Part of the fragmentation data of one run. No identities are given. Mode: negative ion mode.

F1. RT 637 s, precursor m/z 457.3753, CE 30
mass/charge	RA [%]
385.315	100
457.373	20

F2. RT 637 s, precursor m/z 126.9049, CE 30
mass/charge	RA [%]
125.524	35
126.906	100

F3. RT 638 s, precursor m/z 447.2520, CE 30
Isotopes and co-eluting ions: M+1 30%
mass/charge	RA [%]
279.233	100

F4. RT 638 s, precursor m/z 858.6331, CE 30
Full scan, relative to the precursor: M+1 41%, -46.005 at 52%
mass/charge	RA [%]
408.350	42
812.625	100

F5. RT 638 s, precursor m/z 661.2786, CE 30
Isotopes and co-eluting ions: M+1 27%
mass/charge	RA [%]
152.995	65
171.007	100
433.233	28
661.281	32

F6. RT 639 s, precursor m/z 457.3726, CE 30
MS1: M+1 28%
mass/charge	RA [%]
131.601	6
313.255	15
385.313	100
457.371	34

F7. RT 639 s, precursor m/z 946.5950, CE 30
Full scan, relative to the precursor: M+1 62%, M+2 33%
mass/charge	RA [%]
100.934	39
130.945	100

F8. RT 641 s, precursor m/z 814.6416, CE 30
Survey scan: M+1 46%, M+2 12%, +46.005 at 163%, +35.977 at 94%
mass/charge	RA [%]
410.364	100
814.640	62

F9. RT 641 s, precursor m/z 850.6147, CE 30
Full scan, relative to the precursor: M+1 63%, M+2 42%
mass/charge	RA [%]
410.363	15
814.641	100
850.619	49

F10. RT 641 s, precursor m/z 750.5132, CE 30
mass/charge	RA [%]
714.547	100

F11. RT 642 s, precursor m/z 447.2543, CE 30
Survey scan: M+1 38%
mass/charge	RA [%]
279.234	100
401.902	7

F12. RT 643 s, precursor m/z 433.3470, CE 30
mass/charge	RA [%]
152.995	60
265.158	27
433.348	100

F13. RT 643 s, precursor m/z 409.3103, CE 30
mass/charge	RA [%]
409.312	100

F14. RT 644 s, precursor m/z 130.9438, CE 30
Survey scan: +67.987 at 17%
mass/charge	RA [%]
100.933	100

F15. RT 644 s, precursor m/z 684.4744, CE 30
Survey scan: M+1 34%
mass/charge	RA [%]
277.215	100
638.577	72

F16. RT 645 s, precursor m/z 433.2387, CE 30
mass/charge	RA [%]
152.996	100

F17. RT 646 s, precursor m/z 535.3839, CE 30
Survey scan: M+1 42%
mass/charge	RA [%]
489.384	100

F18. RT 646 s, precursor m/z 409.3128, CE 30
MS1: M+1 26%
mass/charge	RA [%]
409.310	100

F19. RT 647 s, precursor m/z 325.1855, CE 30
mass/charge	RA [%]
183.011	100
325.185	55

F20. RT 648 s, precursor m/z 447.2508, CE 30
mass/charge	RA [%]
279.233	100

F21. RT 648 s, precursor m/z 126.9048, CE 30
mass/charge	RA [%]
126.904	100

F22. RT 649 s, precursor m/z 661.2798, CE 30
mass/charge	RA [%]
152.996	100
171.006	51
661.283	31

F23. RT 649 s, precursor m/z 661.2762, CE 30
mass/charge	RA [%]
152.995	100
171.005	97
433.241	43
661.276	63

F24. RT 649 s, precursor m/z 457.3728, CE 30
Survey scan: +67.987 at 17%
mass/charge	RA [%]
367.297	17
385.315	100
457.371	32

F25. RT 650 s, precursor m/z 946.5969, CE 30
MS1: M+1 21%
mass/charge	RA [%]
100.933	95
130.944	100

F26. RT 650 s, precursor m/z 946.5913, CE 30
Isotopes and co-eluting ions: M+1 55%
mass/charge	RA [%]
100.932	100
130.943	72

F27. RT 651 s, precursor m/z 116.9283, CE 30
mass/charge	RA [%]
100.924	100

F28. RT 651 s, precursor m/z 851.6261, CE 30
mass/charge	RA [%]
815.642	100
851.618	58

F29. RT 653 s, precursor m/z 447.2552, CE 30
mass/charge	RA [%]
279.233	100

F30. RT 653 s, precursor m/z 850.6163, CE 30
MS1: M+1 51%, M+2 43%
mass/charge	RA [%]
814.643	100
850.622	56

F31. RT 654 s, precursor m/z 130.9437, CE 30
mass/charge	RA [%]
100.934	100

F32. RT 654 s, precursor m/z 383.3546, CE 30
mass/charge	RA [%]
337.349	100

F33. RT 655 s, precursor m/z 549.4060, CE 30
mass/charge	RA [%]
439.448	100
485.514	72

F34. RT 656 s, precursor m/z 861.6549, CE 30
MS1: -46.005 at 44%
mass/charge	RA [%]
815.647	100

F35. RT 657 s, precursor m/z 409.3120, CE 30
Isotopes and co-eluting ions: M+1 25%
mass/charge	RA [%]
152.995	17
409.312	100

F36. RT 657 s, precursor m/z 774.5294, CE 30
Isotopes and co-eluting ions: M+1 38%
mass/charge	RA [%]
738.554	100

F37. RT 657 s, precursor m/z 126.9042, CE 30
mass/charge	RA [%]
126.906	100

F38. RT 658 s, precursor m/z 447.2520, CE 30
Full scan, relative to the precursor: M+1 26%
mass/charge	RA [%]
279.231	100

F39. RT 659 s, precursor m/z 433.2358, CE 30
mass/charge	RA [%]
152.995	100

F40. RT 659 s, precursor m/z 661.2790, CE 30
mass/charge	RA [%]
152.995	31
171.009	100
289.009	13
433.236	51

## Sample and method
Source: Ipomoea batatas
Acquired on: Shimadzu LCMS-9030
Study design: Leaf metabolite profiles of four sweet potato cultivars grown in a randomized block trial in South Africa were compared by untargeted LC-MS. The aim was to find biochemical differences between cultivars.
Extract: 80% methanol
Strain: Jane
Method: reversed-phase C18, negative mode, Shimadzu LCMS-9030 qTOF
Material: leaves
This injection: number: 4
Dataset: Metabolomic profiles of sweet potato (Ipomoea batatas) cultivars: Insights into biochemical differences
Repository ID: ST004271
